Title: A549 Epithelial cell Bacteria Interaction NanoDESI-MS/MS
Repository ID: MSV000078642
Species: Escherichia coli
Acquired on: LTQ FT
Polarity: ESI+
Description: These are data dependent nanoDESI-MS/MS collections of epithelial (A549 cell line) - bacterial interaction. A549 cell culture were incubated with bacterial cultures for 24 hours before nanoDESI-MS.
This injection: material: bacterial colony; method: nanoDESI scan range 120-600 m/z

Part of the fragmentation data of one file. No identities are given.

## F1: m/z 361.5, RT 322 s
161.9 20
176.0 18
191.0 19
209.9 33
226.0 15
233.0 13
234.8 15
242.9 15
244.9 76
292.9 25
293.8 46
300.9 32
302.0 34
302.9 100
303.9 51
315.9 17
318.1 14
321.9 14
325.0 14
342.1 36
343.0 47
344.0 33

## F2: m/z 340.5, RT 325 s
162.0 11
164.9 14
186.8 23
210.1 10
211.0 4
222.9 6
226.9 7
272.0 9
279.9 13
280.8 7
281.9 29
282.9 14
296.0 7
300.9 7
302.0 6
302.8 10
304.1 34
304.8 20
313.0 5
321.1 9
322.1 100
323.1 37

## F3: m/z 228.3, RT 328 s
70.0 10
135.0 6
149.0 8
158.9 7
159.9 10
169.0 10
181.0 10
182.0 7
183.1 12
184.0 8
185.0 6
186.9 24
192.0 5
193.1 18
199.1 8
200.0 6
201.0 7
204.9 9
209.0 50
210.0 72
211.0 100
212.1 5

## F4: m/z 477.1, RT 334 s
175.9 48
237.0 46
323.2 16
349.8 25
359.0 28
360.0 58
360.8 45
363.0 12
378.1 55
407.9 17
415.9 30
416.9 41
418.0 100
418.9 96
420.0 16
429.9 13
437.9 17
440.0 30
440.9 25
458.0 50
459.0 52
460.1 15

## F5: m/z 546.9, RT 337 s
415.0 14
416.1 15
427.9 33
428.9 44
430.0 71
430.9 95
432.0 18
477.7 26
486.0 37
487.1 41
488.1 100
489.0 71
490.0 24
499.9 22
501.0 23
507.8 31
509.9 98
510.9 40
527.3 25
528.2 47
529.2 26
530.2 36

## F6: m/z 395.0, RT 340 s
162.0 19
191.1 23
226.0 18
277.9 17
278.8 34
325.9 21
326.9 26
334.0 25
334.9 14
336.0 91
337.0 91
338.1 100
351.1 15
351.9 36
353.9 24
355.8 19
356.9 13
358.0 36
358.8 28
376.0 76
377.0 50
378.1 20

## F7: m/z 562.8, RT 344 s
443.9 38
444.9 41
446.0 71
446.9 50
494.0 18
494.9 16
502.0 32
503.0 26
504.0 100
505.0 63
506.0 10
515.8 13
517.1 12
519.2 11
521.4 9
523.9 19
524.9 15
525.9 57
527.0 26
543.3 14
544.2 52
545.2 20

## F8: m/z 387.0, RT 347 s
175.9 100
199.9 8
210.0 44
210.9 7
249.0 7
267.9 7
268.9 9
269.9 26
270.9 16
271.9 19
318.8 12
325.9 10
326.9 19
328.0 26
329.0 70
329.9 24
350.0 9
351.0 8
351.9 7
368.0 16
369.1 24
370.0 14

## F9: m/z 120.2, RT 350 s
73.9 2
78.8 8
79.9 1
90.8 14
91.9 5
92.8 100
93.9 10
100.9 7
101.8 34
102.8 40
103.9 3
104.9 3
119.9 2

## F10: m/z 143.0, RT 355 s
82.7 12
84.0 1
96.9 6
98.0 2
100.0 2
100.8 3
101.8 18
114.0 2
115.0 2
119.8 8
123.9 2
124.8 100
125.9 4
128.0 1

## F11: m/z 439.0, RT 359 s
229.1 29
312.0 55
320.9 28
322.0 44
323.0 31
326.2 40
369.9 33
370.9 92
372.1 39
378.0 28
379.0 33
380.0 100
381.0 96
382.0 80
392.1 52
393.0 51
394.1 28
402.0 31
402.9 42
420.0 62
420.9 91
422.0 56

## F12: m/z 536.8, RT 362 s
198.9 25
417.9 36
418.9 50
419.9 69
420.9 84
422.0 40
439.2 44
467.8 31
468.9 25
476.9 31
478.0 70
479.0 63
480.0 27
489.7 60
491.1 77
499.9 76
500.9 67
508.1 28
517.5 50
518.3 49
519.1 100
520.2 30

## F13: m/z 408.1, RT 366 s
176.0 18
220.1 16
221.0 63
222.1 13
248.1 18
249.1 34
250.1 100
266.1 93
278.1 12
288.9 14
289.9 11
290.8 14
292.0 27
294.1 14
349.0 20
350.0 15
351.0 14
362.3 70
379.0 31
380.0 18
389.0 17
390.0 34

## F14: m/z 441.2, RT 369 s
206.9 20
210.0 24
304.9 40
311.9 32
315.0 37
322.9 26
324.9 35
326.0 20
372.0 58
372.9 100
373.9 64
380.9 23
382.0 54
383.0 55
384.0 40
394.0 27
394.9 60
396.1 21
405.0 25
422.2 60
423.1 87
424.3 26

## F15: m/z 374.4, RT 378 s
161.9 59
175.9 97
256.8 73
257.9 38
258.8 56
305.0 24
306.0 43
307.0 31
313.1 22
315.0 100
316.0 51
316.9 81
329.0 24
330.1 62
331.1 22
338.0 29
338.9 30
344.1 24
355.1 74
356.0 100
357.0 63
370.2 52

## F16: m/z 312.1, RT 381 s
164.8 75
175.9 100
180.8 9
191.0 30
194.0 13
197.0 18
243.9 15
244.9 11
251.9 11
252.9 38
253.9 15
254.9 10
266.1 14
267.0 9
270.9 9
276.1 8
283.8 23
284.9 13
288.8 9
293.0 76
294.0 44
295.0 33

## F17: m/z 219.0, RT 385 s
82.7 66
90.9 10
135.0 10
149.0 13
150.9 8
158.9 100
161.0 9
163.1 9
172.9 13
175.0 12
176.0 32
176.9 31
177.8 78
180.9 11
190.0 10
191.0 15
194.9 14
195.8 32
200.0 15
200.9 60
201.9 18
203.1 23

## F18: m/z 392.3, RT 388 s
149.0 21
236.1 47
245.0 28
250.1 77
260.6 24
262.1 51
264.1 38
266.8 19
275.0 27
276.0 30
277.1 18
323.1 20
324.8 25
333.0 66
334.0 44
335.0 26
351.7 42
355.0 35
356.9 19
373.2 75
374.2 100
375.3 32

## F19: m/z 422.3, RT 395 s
176.0 7
191.0 7
210.0 34
294.8 6
303.9 7
304.9 8
306.0 6
306.9 6
321.1 8
352.8 41
354.0 17
354.9 18
363.0 15
364.0 20
365.0 13
375.1 7
376.2 100
377.3 19
393.5 49
394.1 34
394.9 9
404.2 11

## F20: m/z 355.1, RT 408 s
176.0 6
218.9 4
226.1 4
227.0 3
266.9 38
268.0 3
268.9 7
284.8 100
285.9 13
287.0 3
294.0 7
294.9 3
295.9 11
296.9 10
313.2 3
318.0 5
318.8 9
319.4 4
336.1 20
337.2 32
338.3 17
339.2 5

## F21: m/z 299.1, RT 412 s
161.9 94
163.0 20
169.0 6
176.0 9
180.9 8
186.9 5
210.9 67
225.0 26
229.9 13
230.9 10
232.0 8
240.9 7
253.0 11
254.0 9
255.0 10
262.9 10
270.0 6
271.0 100
272.1 10
280.1 16
281.1 41
282.1 8

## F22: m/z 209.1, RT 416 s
80.7 78
82.7 45
94.9 12
108.9 8
125.0 9
134.9 7
149.0 10
152.9 7
163.0 12
166.0 16
167.0 9
173.0 37
180.0 12
181.0 17
184.8 8
187.9 7
188.6 66
190.0 9
191.0 100
192.0 19
193.0 9
197.2 14

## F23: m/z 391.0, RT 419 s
149.0 40
176.0 39
216.9 25
236.1 60
250.2 63
264.1 41
264.8 30
273.0 23
274.0 27
322.0 99
322.9 56
324.1 39
330.0 23
332.0 36
333.0 43
334.0 28
351.8 37
355.0 26
362.3 31
372.3 100
373.2 51
374.2 49

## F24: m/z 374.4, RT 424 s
162.0 25
176.0 58
256.8 100
257.9 38
258.8 74
305.1 16
306.0 33
307.0 24
313.2 18
315.0 52
316.0 29
316.9 45
330.0 36
331.1 15
337.1 18
338.9 17
355.2 88
356.2 50
357.0 40
358.1 15
368.3 19
370.3 88

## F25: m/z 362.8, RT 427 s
176.0 15
191.0 28
209.9 82
226.0 38
226.9 23
244.9 47
246.1 15
250.2 18
293.8 94
294.9 33
302.1 32
302.9 35
303.9 88
305.0 100
316.0 38
317.0 17
326.0 17
327.0 29
343.2 21
344.2 95
345.2 63
346.3 18

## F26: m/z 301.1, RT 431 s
162.0 9
170.9 14
173.9 11
175.0 14
175.9 100
189.0 13
231.9 26
232.8 29
234.0 7
241.9 13
242.9 31
245.1 25
253.9 16
255.0 24
256.1 8
257.0 7
272.0 18
273.0 12
282.0 21
283.0 45
284.0 64
285.1 7

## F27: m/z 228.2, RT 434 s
90.8 3
95.0 3
96.9 3
109.0 3
129.0 2
135.0 2
151.1 2
158.8 66
159.9 13
169.0 2
171.0 2
175.0 34
181.0 3
183.1 2
184.0 2
187.0 3
192.1 7
193.0 79
199.1 2
209.0 19
210.1 79
211.0 100

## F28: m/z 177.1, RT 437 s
62.8 15
80.9 14
88.8 77
92.9 5
95.0 28
98.9 6
106.9 24
109.0 5
119.0 9
120.9 61
132.9 100
133.9 23
135.0 47
136.9 11
148.0 12
148.9 88
150.1 5
154.9 9
157.9 13
158.9 46
160.0 14
161.0 9

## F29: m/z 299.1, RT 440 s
161.9 100
163.0 11
169.0 5
173.9 6
175.9 8
180.9 5
210.9 26
225.1 9
229.9 12
231.0 5
231.8 10
239.0 3
241.0 4
253.0 4
253.9 9
255.1 3
263.0 4
271.0 41
272.1 4
280.1 10
281.1 25
282.1 6

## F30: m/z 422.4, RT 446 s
191.1 8
210.0 16
304.0 7
304.9 7
306.0 7
307.0 15
321.2 5
362.1 6
363.0 11
364.0 9
364.9 21
376.3 100
377.3 27
385.0 5
386.1 4
386.9 7
393.4 46
394.0 44
395.0 15
403.2 12
404.2 15
405.1 10

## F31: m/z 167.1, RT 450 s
69.8 5
80.8 2
82.9 2
95.0 2
96.9 3
97.8 25
107.0 2
110.0 2
111.0 2
119.9 100
120.9 11
122.0 1
122.8 3
124.9 2
125.8 19
138.0 2
139.0 4
140.0 2
143.8 3
147.9 3
148.9 41
149.9 3

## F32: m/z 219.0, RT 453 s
80.8 17
82.7 71
90.9 8
135.1 4
149.0 6
150.9 8
158.9 100
160.0 6
163.1 3
172.9 5
174.0 5
175.0 5
175.9 19
176.9 19
190.0 8
191.0 5
194.9 4
195.9 3
199.9 7
201.0 26
202.0 14
203.1 14

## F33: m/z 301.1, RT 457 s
162.0 9
171.0 14
174.0 14
175.9 100
189.0 12
231.9 22
232.9 11
234.0 8
241.9 15
242.9 37
245.1 9
253.9 20
254.9 18
256.0 9
257.0 10
260.6 9
272.0 14
273.0 14
282.0 26
283.0 37
284.0 83
285.1 12

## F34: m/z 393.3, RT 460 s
216.9 14
236.1 21
245.0 16
250.2 34
256.8 14
262.1 36
264.1 16
266.7 27
276.1 22
281.1 13
324.1 28
324.8 38
333.0 16
334.0 30
334.9 21
336.1 16
347.0 16
351.9 17
356.9 20
374.2 100
375.1 51
376.1 17

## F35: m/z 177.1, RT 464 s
62.7 24
81.0 9
88.9 22
94.9 18
106.9 14
118.9 13
120.9 33
131.0 8
132.9 100
133.9 32
135.0 32
136.0 9
136.8 69
148.0 14
149.0 74
150.0 8
154.8 13
157.9 24
158.8 99
160.0 28
161.0 16
176.9 8

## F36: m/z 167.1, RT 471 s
69.9 11
80.9 3
82.9 1
94.9 2
96.9 4
97.8 47
107.0 2
109.0 2
109.9 4
119.9 100
120.9 12
122.2 4
123.0 1
124.9 3
125.9 41
138.0 4
138.9 8
140.0 3
143.8 6
147.9 4
148.9 79
149.9 6

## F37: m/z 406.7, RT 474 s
210.1 24
248.2 62
266.2 100
278.9 11
280.9 21
288.0 36
288.9 51
290.0 35
290.9 12
338.0 96
339.0 39
345.9 18
347.9 41
349.1 33
360.2 40
360.9 16
370.0 18
378.0 88
379.1 44
387.2 16
388.2 55
389.2 34

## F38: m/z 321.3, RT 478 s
191.0 40
192.1 14
194.0 9
194.9 19
199.9 14
205.0 5
206.0 6
209.0 10
210.0 4
252.9 27
261.0 13
261.9 25
262.8 22
264.0 12
275.0 6
276.1 4
277.1 5
284.8 24
294.0 5
302.0 23
303.1 100
304.1 19

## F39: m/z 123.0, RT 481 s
56.8 5
66.8 8
78.8 2
79.9 3
80.9 48
81.8 56
92.9 1
93.9 7
94.9 100
95.9 5
99.8 16
103.8 21
104.9 8
105.8 6
107.0 1

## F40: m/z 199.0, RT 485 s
62.8 21
80.7 100
82.7 56
111.0 7
117.9 7
133.0 3
152.0 4
153.0 4
153.9 11
155.0 6
156.0 7
157.0 4
157.9 11
163.0 14
169.9 14
170.9 9
172.0 6
174.8 3
179.9 14
181.0 58
181.9 30
183.0 11

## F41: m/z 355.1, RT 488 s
175.9 12
218.9 5
222.8 5
226.1 6
266.9 33
268.9 9
284.9 100
285.9 16
287.0 5
294.0 9
294.9 6
295.9 21
296.9 17
298.0 5
308.0 5
313.1 5
318.0 11
319.0 10
336.1 24
337.1 24
338.1 16
339.1 7

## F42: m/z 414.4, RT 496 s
288.8 14
295.9 10
298.0 13
301.1 100
302.1 20
327.0 16
344.7 40
345.9 16
347.0 12
353.2 11
354.0 11
355.0 24
356.0 40
357.0 63
368.0 12
376.1 9
377.2 11
378.0 14
378.9 14
395.1 23
396.1 22
397.0 16

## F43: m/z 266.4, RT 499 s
129.0 9
151.9 10
198.8 52
206.9 14
207.9 9
208.9 28
220.0 29
221.0 12
225.0 14
228.0 11
229.9 12
237.0 10
237.9 43
239.0 13
242.9 12
245.7 15
247.0 22
248.0 92
249.0 100
250.0 17
255.9 7
257.0 7

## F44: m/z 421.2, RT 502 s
176.0 17
210.0 100
210.9 16
301.9 30
302.9 32
303.9 40
304.9 32
306.0 23
352.8 42
361.0 18
362.0 52
363.0 52
364.0 38
373.9 16
374.9 16
376.2 56
384.0 18
385.0 17
393.9 30
402.1 30
403.1 26
404.0 18

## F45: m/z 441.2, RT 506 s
210.0 32
229.1 21
273.1 24
293.0 22
311.1 35
322.9 21
324.0 23
324.9 31
326.0 32
372.9 23
379.2 32
380.1 25
381.0 26
382.0 74
382.9 49
384.1 36
404.1 33
405.1 27
406.1 21
422.0 57
423.0 100
424.1 52

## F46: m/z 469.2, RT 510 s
329.2 17
349.9 51
351.0 34
351.9 100
353.0 58
353.9 18
400.0 26
400.9 48
408.0 24
409.0 28
410.0 66
411.0 92
411.9 30
421.8 21
422.8 43
424.2 13
425.2 14
432.0 40
432.9 28
450.0 48
451.1 64
452.1 28

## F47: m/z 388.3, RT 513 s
175.9 100
191.0 17
199.9 17
210.0 17
211.0 14
269.9 13
271.0 19
272.0 20
273.0 12
320.0 9
327.0 20
327.9 11
329.0 64
330.0 39
331.0 25
343.1 9
344.1 12
351.0 12
351.9 25
369.0 43
370.0 39
371.1 24

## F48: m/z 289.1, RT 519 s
159.9 16
161.9 75
174.0 17
175.0 67
175.9 16
176.9 9
186.9 7
191.0 39
220.9 25
228.0 11
228.9 15
229.9 10
231.1 8
244.1 7
252.0 12
252.9 13
254.1 9
260.0 7
270.0 93
271.0 100
272.0 41
288.9 6

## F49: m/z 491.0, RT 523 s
256.8 18
360.3 23
365.0 18
371.9 22
372.9 65
374.0 100
374.9 83
375.9 23
421.9 35
422.8 47
430.0 25
431.0 23
432.0 77
432.9 73
434.0 38
443.9 29
444.9 40
452.9 20
454.0 49
454.9 53
472.1 46
473.1 54

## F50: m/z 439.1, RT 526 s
191.0 25
206.8 23
210.0 26
225.9 24
229.2 22
311.9 36
319.9 32
320.9 34
322.0 48
322.9 33
326.1 26
370.8 47
378.0 24
379.0 22
380.0 86
381.0 100
382.0 47
402.0 25
402.9 31
420.0 37
421.0 47
422.0 24

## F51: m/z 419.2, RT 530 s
190.9 22
210.0 35
287.1 22
301.0 42
302.0 69
302.9 67
303.9 33
304.9 13
306.1 100
307.1 16
358.1 17
359.1 30
360.1 64
360.9 72
362.0 53
372.9 15
382.0 22
382.9 21
384.0 13
400.0 34
401.0 45
402.1 22

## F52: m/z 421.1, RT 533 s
176.0 18
191.0 16
210.0 100
301.9 39
302.9 34
303.9 43
304.9 27
305.9 18
307.0 16
352.8 33
360.0 15
361.0 19
362.0 56
363.0 55
363.9 33
374.0 16
376.2 25
384.0 20
384.9 20
402.0 25
403.0 30
404.0 15

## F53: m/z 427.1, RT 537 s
191.0 31
191.9 27
199.9 23
308.0 30
308.9 48
309.9 56
310.9 50
311.9 23
358.0 21
358.9 36
366.1 30
367.0 47
368.1 100
368.9 74
370.0 22
380.0 17
380.9 27
390.0 33
391.0 47
408.0 36
409.1 66
410.0 18

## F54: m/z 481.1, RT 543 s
351.9 22
352.9 16
353.9 29
354.9 19
362.0 25
363.0 49
363.9 65
365.0 100
365.9 28
411.9 73
412.8 90
420.0 16
421.0 31
421.9 66
422.9 74
424.0 22
433.9 27
434.9 31
444.0 19
444.9 23
462.1 26
463.2 26

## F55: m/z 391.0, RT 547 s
175.9 48
191.0 35
210.1 29
245.0 35
260.9 27
264.8 29
271.9 32
272.9 21
273.9 57
322.0 57
322.9 47
324.0 43
330.0 38
331.1 23
332.0 100
333.0 68
333.9 63
351.9 79
354.9 42
372.1 38
373.1 47
374.0 45

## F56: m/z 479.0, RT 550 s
237.1 12
238.1 10
349.9 13
351.9 38
352.9 12
360.0 27
360.9 43
362.0 32
362.9 55
379.1 20
409.9 25
410.8 36
418.0 17
418.9 30
420.0 62
421.0 100
432.0 17
432.9 13
442.0 23
442.9 20
460.0 29
461.0 34

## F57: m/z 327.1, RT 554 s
175.9 14
180.9 2
191.1 2
195.0 3
199.9 4
206.9 4
207.9 3
208.8 8
209.9 100
210.9 12
229.0 20
258.8 6
267.9 3
268.8 15
269.9 4
280.1 2
282.1 2
290.0 5
291.0 3
308.0 11
309.0 14
310.1 6

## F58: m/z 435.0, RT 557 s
191.0 20
199.9 50
225.9 18
302.9 30
316.0 24
316.9 62
318.0 58
318.9 69
319.9 38
366.9 29
374.0 27
375.0 43
376.0 100
376.9 88
377.9 48
389.1 23
396.0 17
398.0 53
398.9 56
416.0 51
417.0 69
418.0 25

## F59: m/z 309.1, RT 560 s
176.0 4
189.9 5
191.0 100
191.9 75
193.0 6
194.0 3
195.1 7
196.0 4
221.1 6
248.1 5
248.9 4
250.0 12
250.9 10
251.9 15
263.0 5
264.0 5
265.1 3
267.0 4
280.1 4
290.0 37
291.0 19
292.1 7

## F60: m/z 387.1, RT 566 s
175.9 100
191.1 17
200.0 14
209.9 71
211.0 12
249.1 16
268.0 12
269.9 30
270.8 21
271.9 22
318.8 14
325.9 12
326.9 24
328.0 38
329.0 75
329.9 34
350.0 12
350.9 13
352.0 13
368.0 17
369.0 32
370.1 22

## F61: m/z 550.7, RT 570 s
418.1 14
419.0 22
431.0 39
432.0 46
432.9 100
434.0 63
434.9 75
481.8 30
482.9 22
490.1 21
491.1 62
492.1 61
493.0 59
503.9 18
504.9 28
512.0 21
513.1 42
514.0 66
515.0 46
531.0 43
532.1 58
533.1 46

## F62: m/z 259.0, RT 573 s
80.8 14
82.8 6
129.0 5
140.8 6
154.9 3
190.0 1
191.0 9
198.1 2
198.8 100
199.9 86
200.7 90
213.1 2
214.1 6
215.1 2
216.0 1
222.0 10
222.8 35
231.1 3
240.0 32
241.1 23
242.0 3

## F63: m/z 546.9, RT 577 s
311.9 23
410.8 64
419.0 25
420.0 20
420.8 63
427.9 24
428.8 39
430.0 48
430.9 100
477.8 89
478.8 56
479.9 18
487.8 39
488.8 41
499.8 55
500.8 43
509.9 37
510.9 27
527.3 18
528.2 28
529.3 20
530.2 50
